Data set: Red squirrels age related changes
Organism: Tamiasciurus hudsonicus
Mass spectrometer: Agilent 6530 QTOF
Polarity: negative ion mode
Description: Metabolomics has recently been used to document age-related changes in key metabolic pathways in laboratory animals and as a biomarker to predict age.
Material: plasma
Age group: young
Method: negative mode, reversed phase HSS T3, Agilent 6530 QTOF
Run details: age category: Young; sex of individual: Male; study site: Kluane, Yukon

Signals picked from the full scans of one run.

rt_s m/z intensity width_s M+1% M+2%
430 423.204 3.5e3 5 28 -
430 413.174 3.5e3 5 - -
432 143.071 4.0e3 8 14 -
432 223.015 2.4e3 7 - -
432 138.020 1.8e3 6 - -
432 233.043 4.9e3 7 - -
433 159.066 3.8e3 5 - -
433 206.082 4.1e3 12 - -
435 211.061 2.5e3 7 - -
436 241.107 4.1e3 8 13 -
438 163.040 2.0e3 7 - -
439 240.085 6.6e3 6 - -
439 230.057 2.6e3 6 - -
439 208.074 2.4e3 6 - -
440 130.087 2.4e3 7 - -
443 179.053 1.7e3 15 - -
449 483.093 1.8e3 5 37 -
449 363.137 2.1e3 6 - -
452 413.122 7.9e3 5 24 -
452 403.093 3.2e3 5 22 36
453 435.104 1.7e3 5 26 -
453 272.054 2.5e3 7 - -
455 241.107 2.4e3 7 - -
456 145.087 1.8e3 5 - -
456 199.096 1.7e3 6 - -
456 184.098 2.3e3 5 - -
457 208.061 1.8e3 5 - -
458 165.033 9.6e3 8 13 -
459 217.108 7.1e3 5 14 -
460 245.093 3.7e3 10 - -
461 337.150 1.7e3 5 - -
462 229.017 4.7e3 7 13 -
462 423.202 3.0e3 4 22 -
463 413.172 4.1e3 4 - -
463 403.196 2.1e3 5 19 -
464 411.107 1.8e3 5 25 -
465 421.137 4.7e3 5 - -
465 375.133 2.6e3 4 25 -
465 102.957 1.7e3 17 - -
468 145.043 1.1e4 5 12 -
468 144.045 2.9e3 5 - -
469 248.989 5.9e3 9 16 14
470 469.114 5.3e3 5 32 -
470 297.098 3.9e3 5 22 -
470 279.086 1.7e3 6 - -
472 274.070 5.4e3 6 16 -
472 264.041 2.4e3 6 - -
472 186.113 3.6e3 5 - -
473 215.092 3.0e3 7 - -
473 207.837 2.0e3 106 - -
476 336.109 2.6e3 6 - -
479 331.059 3.1e3 6 14 42
479 162.838 6.8e3 9 - -
479 175.024 3.7e3 8 - -
479 431.057 2.4e3 6 26 -
479 164.835 2.2e3 10 - -
480 591.172 1.1e4 4 32 8
480 353.040 5.7e3 6 19 35
480 613.155 3.7e3 5 30 -
480 255.822 2.5e3 33 - -
480 425.040 2.0e3 6 20 -
480 160.841 7.0e3 11 - -
482 469.113 1.9e3 5 29 -
483 165.054 3.1e3 6 16 -
483 377.136 2.3e3 5 28 -
484 196.025 2.4e3 5 - -
484 173.081 1.7e3 6 - -
485 140.986 3.3e3 220 - -
486 313.081 6.2e3 6 20 -
486 303.052 3.0e3 6 18 38
486 343.138 2.5e3 6 20 -
486 491.194 2.3e3 4 34 -
486 281.070 2.9e3 6 21 40
486 343.141 2.2e3 7 23 -
490 197.022 2.0e3 23 - -
490 164.927 1.7e3 68 - -
492 193.997 1.7e3 76 - -
493 178.977 2.5e3 179 - -
494 242.946 1.8e3 7 - -
496 180.973 2.0e3 24 - -
496 255.821 1.7e3 20 - -
500 303.108 2.2e3 27 - -
501 201.023 2.3e3 6 - -
502 298.041 2.8e3 7 - -
503 202.108 6.1e3 9 - -
503 194.983 3.6e3 11 - -
504 575.198 6.9e3 5 26 8
504 205.012 2.7e3 11 - -
504 222.001 2.7e3 11 - -
505 329.088 2.2e3 5 - -
505 257.014 3.0e3 10 14 -
506 307.139 3.3e3 6 - -
507 195.063 4.6e3 6 - -
508 145.086 5.9e3 7 12 -
510 291.181 3.8e3 5 16 -
511 174.956 6.0e3 186 - -
513 608.784 2.5e3 4 65 -
516 481.109 4.3e3 3 26 -
516 243.077 2.3e3 4 - -
516 244.119 1.8e3 6 - -
516 475.092 4.5e3 5 - -
516 404.098 2.4e3 4 - -
516 415.130 1.7e3 10 - -
517 781.221 4.4e3 3 - -
517 820.140 2.2e3 7 - -
517 783.179 1.7e3 10 39 -
518 817.144 5.2e3 8 - -
518 509.972 4.2e3 7 - -
518 693.617 6.4e3 4 - -
518 391.140 5.1e3 6 30 -
518 408.130 2.3e3 7 28 -
519 239.144 9.3e3 6 25 -
519 221.133 3.4e3 6 25 -
519 471.008 3.8e3 12 - -
519 819.143 3.6e3 8 - -
519 506.980 3.2e3 7 - -
519 443.106 2.6e3 6 22 -
519 347.307 1.9e3 7 - -
520 143.086 5.0e3 6 16 -
520 283.133 2.9e3 7 19 -
520 521.238 2.9e3 6 38 -
520 175.097 2.3e3 8 - -
521 818.139 8.5e3 7 - -
521 775.227 3.3e3 8 48 -
521 779.248 1.8e3 8 - -
521 816.141 1.2e4 8 - -
521 507.973 1.2e4 7 26 -
522 781.224 4.8e3 2 - -
523 403.093 1.1e4 6 22 34
523 471.076 2.4e3 5 - -
523 771.217 2.1e3 4 38 -
523 481.109 4.3e3 6 25 -
523 473.006 2.5e3 12 - -
523 187.098 2.5e3 5 - -
524 550.208 6.4e3 5 35 9
525 201.113 4.1e3 5 10 -
525 572.190 1.7e3 5 32 -
526 272.055 3.7e3 5 - -
529 377.181 4.7e3 8 - -
529 405.117 1.8e3 5 25 -
530 313.096 2.7e3 7 - -
531 255.822 2.2e3 16 - -
531 219.123 3.5e3 6 13 -
531 265.119 3.3e3 5 26 -
531 145.087 2.7e3 8 - -
532 217.108 2.7e3 6 - -
532 179.055 1.7e3 67 - -
532 205.839 2.2e3 17 - -
533 235.090 3.2e3 7 - -
533 236.093 9.5e3 6 16 -
533 143.071 3.3e3 9 11 -
533 235.091 3.3e3 6 - -
534 178.051 1.8e3 6 - -
535 359.126 2.7e3 5 31 -
535 291.181 2.2e3 6 25 -
537 207.837 2.1e3 18 - -
537 132.867 2.1e3 443 - -
538 445.190 2.3e3 9 28 -
538 164.928 1.8e3 19 - -
539 325.093 1.1e4 5 17 -
540 184.098 4.1e3 4 11 -
540 248.092 2.6e3 6 - -
540 257.819 2.1e3 16 - -
541 509.238 2.3e3 5 34 -
541 309.045 2.3e3 9 - -
543 382.150 3.5e3 5 - -
544 717.288 1.2e4 4 45 12
544 473.023 2.9e3 5 30 63
544 159.102 2.8e3 5 16 -
544 785.239 2.1e3 3 42 -
544 775.248 1.8e3 4 47 47
544 405.110 8.9e3 6 26 32
544 483.125 4.2e3 5 - -
544 473.093 2.7e3 5 26 41
544 477.107 2.6e3 5 32 -
544 509.989 1.8e3 5 - -
549 197.021 1.7e3 7 - -
550 227.128 2.8e3 4 - -
557 256.119 2.0e3 5 - -
557 363.181 1.7e3 5 30 -
560 203.064 3.1e3 6 - -
560 529.265 6.0e3 5 29 9
565 245.139 1.9e3 6 - -
569 401.181 5.4e3 5 32 8
570 215.129 2.7e3 5 - -
570 543.244 1.8e3 6 29 -
571 529.265 2.8e3 5 28 -
573 345.135 2.4e3 6 24 -
573 369.121 1.7e3 6 - -
574 309.077 1.2e4 6 20 -
578 265.074 1.9e3 5 - -
578 265.076 1.7e3 12 - -
579 207.051 2.2e3 94 - -
579 185.082 2.0e3 6 - -
580 793.859 6.6e3 4 89 -
582 175.097 7.5e3 6 13 -
584 491.155 8.7e3 5 27 6
584 754.326 4.5e3 5 71 -
586 230.082 1.1e4 5 16 -
586 189.112 2.7e3 5 - -
588 355.103 4.1e3 6 19 -
588 245.143 2.7e3 4 - -
589 245.146 2.3e3 7 - -
590 345.154 2.9e3 5 - -
591 217.108 5.1e3 5 19 -
591 247.155 1.8e3 5 - -
593 145.086 2.2e3 6 - -
596 477.177 3.9e3 5 30 9
597 415.191 2.2e3 6 34 -
597 415.189 2.0e3 6 36 -
598 525.234 3.2e3 6 - -
599 447.206 1.8e3 7 23 -
602 527.249 2.4e3 5 29 -
606 281.082 1.2e4 6 21 -
606 335.207 2.3e3 5 - -
609 523.218 5.9e3 8 34 -
610 140.986 3.3e3 441 - -
610 515.286 2.3e3 5 39 -
612 189.113 2.8e3 5 - -
612 207.836 3.1e3 108 - -
612 349.150 2.4e3 7 - -
613 223.100 1.8e3 10 - -
615 477.177 3.2e3 4 28 -
615 164.927 1.9e3 81 - -
616 231.033 1.9e3 9 - -
616 218.122 2.9e3 5 - -
616 417.204 2.0e3 5 - -
617 306.138 2.7e3 5 27 -
617 427.234 1.8e3 5 33 -
618 607.207 2.9e3 7 34 16
619 145.087 9.0e3 5 - -
621 401.179 1.7e3 6 25 -
623 515.286 4.3e3 6 44 -
623 186.113 6.5e3 5 15 -
626 203.128 2.3e3 5 - -
629 413.174 3.6e3 5 24 41
629 423.202 2.6e3 5 32 -
630 245.139 2.2e3 9 - -
631 377.070 1.7e3 14 30 -
633 261.135 2.1e3 8 - -
635 188.071 2.6e3 5 - -
637 339.203 3.3e3 7 19 -
638 203.128 5.4e3 5 15 -
638 186.113 2.0e3 5 - -
638 236.993 4.6e3 6 - -
638 201.113 2.5e3 5 16 -
638 447.205 1.9e3 10 31 -
639 247.022 6.6e3 6 15 -
639 381.061 2.4e3 4 20 -
639 135.045 3.9e3 5 - -
641 523.218 2.6e3 7 30 -
642 495.128 3.9e3 6 - -
642 531.103 3.8e3 6 26 35
642 361.151 2.1e3 5 29 -
643 541.133 4.4e3 6 - -
643 164.927 2.1e3 19 - -
645 525.234 3.9e3 6 30 15
645 441.157 2.0e3 5 - -
646 310.107 2.0e3 9 - -
646 607.206 1.7e3 10 39 -
647 257.819 2.8e3 98 - -
648 262.071 5.3e3 63 - -
649 255.822 2.9e3 107 - -
650 205.839 3.3e3 106 - -
650 782.384 1.7e3 4 57 -
650 487.306 1.7e3 8 29 -
651 589.196 3.1e3 7 32 17
651 644.207 6.2e3 9 61 -
651 403.181 2.0e3 12 29 -
654 363.180 1.9e3 6 - -
655 401.181 2.8e3 5 23 -
655 425.147 2.5e3 5 27 -
656 515.286 4.2e3 5 31 11
656 311.961 3.3e3 5 16 65
656 247.155 1.7e3 4 - -
656 223.074 4.5e3 4 13 38
656 277.066 2.8e3 7 12 -
656 419.167 2.2e3 5 23 -
656 271.050 2.2e3 5 - -
656 233.067 2.1e3 15 29 -
657 397.184 5.2e3 4 25 -
657 245.056 2.9e3 6 - -
657 125.097 2.5e3 5 - -
657 276.994 2.1e3 5 - -
657 267.039 1.7e3 4 - -
657 349.936 1.7e3 5 - -
657 333.155 2.0e3 7 16 -
661 311.900 1.9e3 8 - -
661 513.234 1.8e3 4 38 -
661 201.113 1.7e3 5 - -
662 279.020 2.4e3 4 - -
662 217.048 4.7e3 6 12 -
662 279.018 2.1e3 6 - -
663 309.903 2.0e3 8 - -
663 197.022 1.7e3 106 - -
664 233.066 2.2e3 4 34 -
666 231.123 2.1e3 5 - -
667 527.249 2.0e3 5 - -
668 485.167 6.1e3 5 28 7
668 245.139 4.0e3 5 13 -
668 207.051 2.1e3 6 - -
670 528.260 1.7e3 7 30 -
672 473.182 1.7e3 3 27 -
673 203.128 6.8e3 5 15 -
676 171.102 5.5e3 8 14 -
676 263.093 1.7e3 11 - -
676 715.813 1.7e3 4 59 -
678 242.944 1.7e3 25 - -
679 509.240 5.6e3 5 34 -
680 413.171 1.1e4 6 26 34
680 423.202 8.8e3 5 24 6
681 359.171 9.7e3 5 25 -
681 665.285 6.6e3 4 71 -
682 310.105 2.3e3 12 - -
683 427.230 1.8e3 5 - -
683 417.203 1.8e3 4 - -
684 233.067 3.1e3 58 - -
688 415.186 2.6e3 6 32 41
689 425.218 2.1e3 5 32 -
690 134.866 2.1e3 267 - -
691 523.220 2.7e3 5 37 -
693 485.166 7.2e3 5 25 -
693 177.055 2.5e3 5 - -
694 445.190 1.1e4 11 26 -
694 271.146 3.3e3 6 16 -
694 173.118 4.0e3 6 - -
694 243.123 3.1e3 5 - -
697 201.113 4.3e3 12 11 -
697 591.212 2.1e3 6 27 -
698 447.203 2.7e3 10 - -
698 593.225 1.7e3 9 34 -
699 255.822 3.6e3 128 - -
699 407.208 1.7e3 4 - -
700 840.296 1.2e4 6 80 -
700 162.839 7.2e3 15 - -
700 257.819 3.7e3 123 - -
700 164.836 2.1e3 20 - -
701 160.842 7.0e3 22 - -
701 851.288 3.0e3 7 92 -
701 848.279 1.8e3 6 79 -
701 345.156 4.0e3 6 24 -
702 527.249 5.4e3 6 28 -
702 219.847 1.7e3 16 - -
702 243.123 2.4e3 5 - -
703 203.128 1.1e4 6 13 -
703 425.183 6.0e3 5 25 -
705 577.226 2.1e3 4 32 27
706 262.071 2.1e3 15 37 -
706 376.105 1.7e3 5 - -
706 405.212 2.8e3 8 - -
707 507.222 3.1e3 5 30 -
707 967.004 1.8e3 683 - -
710 199.097 2.3e3 7 - -
715 227.091 2.8e3 6 - -
715 345.155 2.4e3 6 - -
716 243.123 5.5e3 10 13 -
717 243.125 5.3e3 4 14 -
719 245.139 3.3e3 12 16 -
720 273.171 5.4e3 5 19 -
720 593.227 4.9e3 8 31 -
721 279.067 4.4e3 9 - -
721 233.066 2.5e3 22 - -
723 373.151 6.6e3 5 23 -
723 389.124 6.1e3 5 - -
723 360.171 2.4e3 8 - -
723 199.098 1.7e3 5 - -
725 405.176 1.8e3 4 24 -
725 347.151 5.7e3 5 20 -
726 525.235 5.7e3 11 31 -
726 361.168 1.7e3 7 - -
733 431.210 2.5e3 11 26 31
733 511.253 2.1e3 4 28 -
735 427.163 1.8e3 5 - -
735 225.074 8.6e3 9 14 -
735 215.044 3.6e3 11 - -
736 595.238 3.4e3 6 34 -
736 219.846 1.8e3 22 18 -
737 255.113 2.4e3 7 - -
737 159.092 1.7e3 9 - -
738 331.130 2.8e3 6 17 -
738 215.869 1.7e3 116 - -
739 221.079 1.9e3 6 - -
742 526.237 1.8e3 13 - -
743 509.239 9.3e3 5 27 -
743 510.240 2.5e3 5 - -
745 249.113 3.7e3 7 30 -
745 445.191 6.1e3 12 - -
746 213.113 2.4e3 6 - -
746 214.143 2.0e3 6 - -
747 171.102 1.7e3 5 - -
749 499.255 2.1e3 5 - -
750 513.268 2.2e3 4 38 -
751 418.199 2.0e3 9 - -
754 417.196 8.2e3 10 - -
754 203.128 2.3e3 5 - -
756 427.162 5.8e3 6 27 -
757 509.239 4.2e3 6 26 -
759 425.184 1.9e3 3 - -
760 609.253 2.6e3 5 34 -
760 669.349 2.4e3 5 37 -
